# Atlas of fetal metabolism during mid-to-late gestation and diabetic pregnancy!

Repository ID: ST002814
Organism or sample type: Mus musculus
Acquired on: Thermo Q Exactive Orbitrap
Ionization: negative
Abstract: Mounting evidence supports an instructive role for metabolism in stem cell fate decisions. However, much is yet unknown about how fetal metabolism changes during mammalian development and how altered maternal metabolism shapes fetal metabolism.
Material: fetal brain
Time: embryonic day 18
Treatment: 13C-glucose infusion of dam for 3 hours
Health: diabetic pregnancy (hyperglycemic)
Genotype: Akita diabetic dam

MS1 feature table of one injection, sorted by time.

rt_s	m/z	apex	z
986	462.8486	6.9e4	-
986	438.8643	6.7e4	-
986	417.8544	6.7e4	-
986	384.8753	5.8e4	-
986	503.8220	5.6e4	-
986	101.9795	4.4e4	-
986	470.8357	3.6e4	-
986	346.8876	3.6e4	-
986	478.8565	3.5e4	-
986	292.9096	3.4e4	-
986	406.8695	3.1e4	-
986	376.8657	3.0e4	-
986	304.9007	2.2e4	-
986	566.8025	2.1e4	-
986	427.8534	2.0e4	-
986	296.9072	1.8e4	-
986	185.0808	1.5e4	-
986	118.0077	1.3e4	-
986	297.1525	1.2e4	-
990	515.8300	6.6e4	-
990	268.9241	6.4e4	-
990	505.8331	6.1e4	-
990	548.8156	5.6e4	-
990	373.8843	5.5e4	-
990	452.8515	5.1e4	-
990	523.8183	4.8e4	-
990	556.8039	4.7e4	-
990	366.8844	4.5e4	-
990	419.8661	4.3e4	-
990	399.8693	4.2e4	-
990	568.8121	4.2e4	-
990	576.8000	4.1e4	-
990	485.8371	3.9e4	-
990	333.8978	3.8e4	-
990	386.8799	3.6e4	-
990	558.8152	2.9e4	-
990	440.8850	2.6e4	-
990	611.7972	2.5e4	-
990	95.0036	2.3e4	-
990	182.9955	2.3e4	-
990	357.3849	2.1e4	-
990	152.0341	2.0e4	-
990	313.9019	1.9e4	-
990	482.8245	1.7e4	-
990	114.9567	1.7e4	-
993	930.6882	2.1e5	1
993	665.7772	2.0e5	-
993	579.8087	1.9e5	1
993	546.8236	1.8e5	-
993	685.7723	1.5e5	-
993	484.8496	1.4e5	-
993	654.7856	1.3e5	-
993	632.7903	1.3e5	-
993	183.0293	1.1e5	-
993	277.9242	1.0e5	-
993	771.7413	9.8e4	-
993	738.7551	9.8e4	1
993	401.3688	8.2e4	-
993	453.8491	8.0e4	-
993	368.3829	7.8e4	2
993	791.7387	7.8e4	-
993	314.8992	7.7e4	-
993	348.3868	7.6e4	2
993	526.8262	7.6e4	-
993	601.8016	7.3e4	-
993	908.7047	6.9e4	-
993	802.7404	6.4e4	-
993	746.7437	6.3e4	-
993	662.7711	5.9e4	-
993	707.7661	5.8e4	-
993	100.9803	5.8e4	-
993	696.7741	5.4e4	-
993	760.7492	4.7e4	-
993	652.7892	4.5e4	-
993	538.8193	4.2e4	-
993	590.8139	4.2e4	-
993	643.7947	3.8e4	-
993	560.3144	3.8e4	-
993	185.0265	3.7e4	-
993	591.8014	3.1e4	-
993	758.7493	3.1e4	-
993	821.7173	3.0e4	-
993	866.7131	3.0e4	-
993	432.8567	2.9e4	-
993	359.8907	2.5e4	-
993	182.9801	1.8e4	-
996	620.7817	1.4e5	1
996	378.8852	8.3e4	-
996	693.7599	7.5e4	-
996	844.7225	5.9e4	-
996	609.7881	5.2e4	-
996	122.9290	4.9e4	-
996	897.7038	4.5e4	-
996	122.9611	4.3e4	-
996	343.8958	4.2e4	-
996	356.9030	4.2e4	-
996	715.7528	4.0e4	1
996	122.9702	4.0e4	-
996	799.7248	3.7e4	-
996	852.7126	3.6e4	-
996	253.9266	3.0e4	-
996	84.9893	2.8e4	-
996	295.4046	2.8e4	-
996	719.2615	2.7e4	-
996	704.7618	2.6e4	-
996	564.7908	2.0e4	-
996	449.8600	2.0e4	-
1000	840.6974	1.7e5	-
1000	101.0116	1.4e5	-
1000	100.9946	1.3e5	-
1000	673.7637	1.1e5	1
1000	134.9842	1.1e5	-
1000	567.7998	9.3e4	-
1000	587.7952	8.3e4	1
1000	726.7460	8.0e4	-
1000	182.9377	7.7e4	-
1000	100.9874	7.5e4	-
1000	946.6608	7.4e4	-
1000	640.7767	6.2e4	1
1000	779.7281	5.9e4	-
1000	461.8360	5.6e4	-
1000	237.9315	5.3e4	-
1000	160.9635	4.9e4	-
1000	100.9709	4.6e4	-
1000	178.9744	4.4e4	-
1000	924.6771	4.2e4	-
1000	187.9543	4.1e4	-
1000	246.9419	3.6e4	-
1000	648.7652	3.6e4	-
1000	100.9986	3.5e4	-
1000	832.7097	3.5e4	-
1000	165.9721	3.1e4	-
1000	651.7795	3.1e4	-
1000	768.7343	3.1e4	-
1000	458.8277	2.1e4	-
1000	313.9172	2.0e4	-
1000	99.0049	1.9e4	-
1003	96.9868	1.5e5	-
1003	734.7327	1.1e5	-
1003	562.7972	1.1e5	-
1003	500.8236	1.0e5	-
1003	100.0002	9.8e4	-
1003	182.9353	9.0e4	-
1003	100.9966	8.5e4	-
1003	122.9308	5.8e4	-
1003	124.0002	5.2e4	-
1003	670.7589	5.2e4	-
1003	122.9820	5.1e4	-
1003	147.9615	4.9e4	-
1003	188.9101	3.8e4	-
1003	712.7495	3.7e4	-
1003	617.7759	3.6e4	-
1003	114.9999	3.1e4	-
1003	100.9911	3.1e4	-
1003	81.9896	3.0e4	-
1003	167.0135	2.8e4	-
1003	166.9332	2.7e4	-
1003	606.7820	2.4e4	-
1003	184.9399	2.3e4	-
1003	140.9587	2.2e4	-
1003	164.9768	2.1e4	-
1003	184.9006	1.8e4	-
1007	363.8591	1.7e5	-
1007	100.9731	1.6e5	-
1007	472.8070	1.4e5	-
1007	538.7787	1.3e5	-
1007	100.9578	1.1e5	-
1007	182.9875	9.1e4	-
1007	100.9879	9.0e4	-
1007	122.9513	8.9e4	-
1007	372.8771	5.2e4	-
1007	394.8591	4.9e4	-
1007	328.8873	4.7e4	-
1007	312.8745	4.7e4	-
1007	143.0312	4.0e4	-
1007	184.9333	3.8e4	-
1007	100.9894	3.6e4	-
1007	293.8983	3.0e4	-
1007	99.0413	2.6e4	-
1007	100.9775	2.5e4	-
1007	94.9693	1.9e4	-
1007	89.0414	1.8e4	-
1007	144.9280	1.7e4	-
1007	140.9330	1.7e4	-
1007	166.8995	1.6e4	-
1010	288.8952	2.1e5	-
1010	222.9229	1.2e5	-
1010	178.9329	1.0e5	-
1010	187.9332	9.8e4	-
1010	488.7811	9.0e4	-
1010	246.9033	7.9e4	-
1010	182.9698	6.9e4	-
1010	388.8512	6.2e4	-
1010	266.9132	4.6e4	-
1010	156.9071	3.1e4	-
1010	103.0136	1.6e4	-
1014	464.7624	2.0e5	-
1014	100.9567	9.0e4	-
1014	426.8071	8.8e4	-
1014	548.7451	8.1e4	-
1014	586.7003	6.5e4	-
1014	306.8668	5.3e4	-
1014	466.7603	5.2e4	-
1014	138.8964	5.1e4	-
1014	82.9733	5.0e4	-
1014	504.7546	4.8e4	-
1014	384.8151	4.2e4	-
1014	269.8797	4.0e4	-
1014	138.9345	3.3e4	-
1014	182.8649	3.0e4	-
1014	182.9033	2.8e4	-
1014	249.1490	2.2e4	-
1017	116.9909	2.0e5	-
1017	161.9562	1.5e5	-
1017	262.8774	1.4e5	-
1017	116.9534	1.2e5	-
1017	404.8251	1.2e5	-
1017	244.9311	9.5e4	-
1017	344.8224	8.8e4	-
1017	564.7189	8.2e4	-
1017	72.9746	7.9e4	-
1017	160.9695	7.7e4	-
1017	116.9418	6.5e4	-
1017	158.9489	6.3e4	-
1017	400.7890	5.4e4	-
1017	602.6738	5.4e4	-
1017	504.7811	4.9e4	-
1017	360.8353	4.4e4	-
1017	444.7789	4.0e4	-
1017	198.9336	3.9e4	-
1017	520.7272	3.0e4	-
1017	240.8951	2.7e4	-
1017	406.8229	2.5e4	-
1017	180.9510	2.0e4	-
1017	166.0650	1.7e4	-
1020	480.7364	1.8e5	-
1020	398.7910	1.7e5	-
1020	238.8970	1.6e5	-
1020	116.9705	1.3e5	-
1020	442.7812	1.2e5	-
1020	382.8432	1.0e5	-
1020	72.9613	9.6e4	-
1020	160.9252	9.2e4	-
1020	580.6933	8.3e4	-
1020	182.9549	7.4e4	-
1020	542.7367	6.3e4	-
1020	203.9073	5.6e4	-
1020	138.9220	5.0e4	-
1020	376.8093	4.1e4	-
1020	642.6930	4.0e4	-
1020	582.6912	3.8e4	-
1020	163.9356	3.0e4	-
1020	544.7345	2.8e4	-
1020	150.9458	2.4e4	-
1020	95.9741	2.4e4	-
1020	802.5856	2.4e4	-
1020	604.7368	2.3e4	-
1020	158.9361	2.1e4	-
1020	114.9567	1.6e4	-
1024	116.9548	1.6e5	-
1024	242.8945	1.5e5	-
1024	97.9824	1.4e5	-
1024	520.7548	1.1e5	-
1024	422.7969	1.1e5	-
1024	160.8938	1.1e5	-
1024	134.9688	8.9e4	-
1024	658.6667	8.4e4	-
1024	285.8535	8.3e4	-
1024	460.7532	7.4e4	-
1024	416.7630	7.3e4	-
1024	116.9616	7.1e4	-
1024	198.8308	6.9e4	-
1024	160.9411	6.7e4	-
1024	174.9230	6.5e4	-
1024	198.8729	6.1e4	-
1024	98.9472	6.1e4	-
1024	100.9633	5.9e4	-
1024	482.7346	5.7e4	-
1024	538.7272	5.6e4	-
1024	154.8634	5.5e4	-
1024	236.7651	5.2e4	-
1024	660.6646	5.0e4	-
1024	160.9544	4.9e4	-
1024	202.9171	4.7e4	-
1024	522.7529	4.6e4	-
1024	159.9641	4.5e4	-
1024	119.0003	4.4e4	-
1024	141.9535	4.3e4	-
1024	154.8928	4.3e4	-
1024	236.8202	4.3e4	-
1024	266.0102	4.2e4	-
1024	72.9758	3.7e4	-
1024	196.9250	3.6e4	-
1024	698.6202	3.6e4	-
1024	220.7999	3.4e4	-
1024	758.6221	3.4e4	-
1024	115.0153	3.2e4	-
1024	139.9306	3.0e4	-
1024	644.6908	2.9e4	-
1024	384.8411	2.8e4	-
1024	720.6666	2.8e4	-
1024	95.9595	2.7e4	-
1024	130.9738	2.6e4	-
1024	139.9560	2.5e4	-
1024	280.8496	2.4e4	-
1024	500.7456	2.4e4	-
1024	160.9342	2.1e4	-
1024	856.5153	2.1e4	-
1024	182.9458	2.1e4	-
1024	103.9976	2.0e4	-
1024	138.9902	2.0e4	-
1024	118.9221	1.9e4	-
1024	72.9640	1.9e4	-
1024	878.4968	1.8e4	-
1024	94.9547	1.7e4	-
1027	294.8251	1.9e5	-
1027	414.7651	1.9e5	-
1027	458.7552	1.9e5	-
1027	177.9303	1.8e5	-
1027	496.7105	1.6e5	-
1027	474.7288	1.4e5	-
1027	376.7705	1.3e5	-
1027	115.9742	1.3e5	-
1027	536.7288	1.3e5	-
1027	256.8694	1.1e5	-
1027	558.7105	1.1e5	-
1027	596.6667	9.9e4	-
1027	360.8613	9.5e4	-
1027	240.8568	9.2e4	-
1027	156.9383	8.9e4	-
1027	430.7387	8.1e4	-
1027	159.0053	8.1e4	-
1027	498.7085	8.1e4	-
1027	636.6852	7.8e4	-
1027	620.7111	7.6e4	-
1027	194.9482	7.3e4	-
1027	512.6841	7.2e4	-
1027	232.9045	7.0e4	-
1027	301.8274	6.5e4	-
1027	476.7266	5.9e4	-
1027	598.6647	5.8e4	-
1027	574.6845	5.6e4	-
1027	284.8850	5.0e4	-
1027	340.8126	4.7e4	-
1027	202.9005	4.6e4	-
1027	179.9097	4.6e4	-
1027	498.7728	4.5e4	-
1027	114.9789	4.4e4	-
1027	560.7090	4.4e4	-
1027	674.6403	4.3e4	-
1027	182.9972	4.2e4	-
1027	514.6818	3.8e4	-
1027	138.9845	3.7e4	-
1027	634.6218	3.7e4	-
1027	638.6831	3.7e4	-
1027	508.7320	3.7e4	-
1027	818.5595	3.6e4	-
1027	182.9094	3.4e4	-
1027	138.9591	3.4e4	-
1027	636.6200	3.3e4	-
1027	176.9377	3.3e4	-
1027	760.6217	3.3e4	-
1027	220.9749	3.2e4	-
1027	432.7367	3.1e4	-
1027	134.9242	3.1e4	-
1027	598.7286	3.0e4	-
1027	577.6879	3.0e4	-
1027	392.7835	2.8e4	-
1027	222.0198	2.7e4	-
1027	550.7234	2.6e4	-
1027	677.6440	2.5e4	-
1027	742.6487	2.4e4	-
1027	736.6414	2.4e4	-
1027	138.9235	2.4e4	-
1027	341.8198	2.4e4	-
1027	244.8925	2.3e4	-
1027	712.5964	2.1e4	-
1027	362.8594	2.0e4	-
1027	224.8828	1.9e4	-
1027	628.6651	1.9e4	-
1027	378.7685	1.8e4	-
1027	758.5576	1.8e4	-
1027	125.9585	1.7e4	-
1027	118.9422	1.7e4	-
1031	141.9723	1.9e5	-
1031	161.0018	1.1e5	-
1031	72.9847	1.0e5	-
1031	160.9718	8.7e4	-
1031	400.8147	7.5e4	-
1031	72.9522	7.0e4	-
1031	72.9618	7.0e4	-
1031	198.9780	6.6e4	-
1031	696.6222	5.7e4	-
1031	154.9648	5.3e4	-
1031	72.9704	4.7e4	-
1031	680.6490	4.5e4	-
1031	150.9582	4.2e4	-
1031	509.7315	4.0e4	-
1031	576.6831	3.9e4	-
1031	97.9636	3.7e4	-
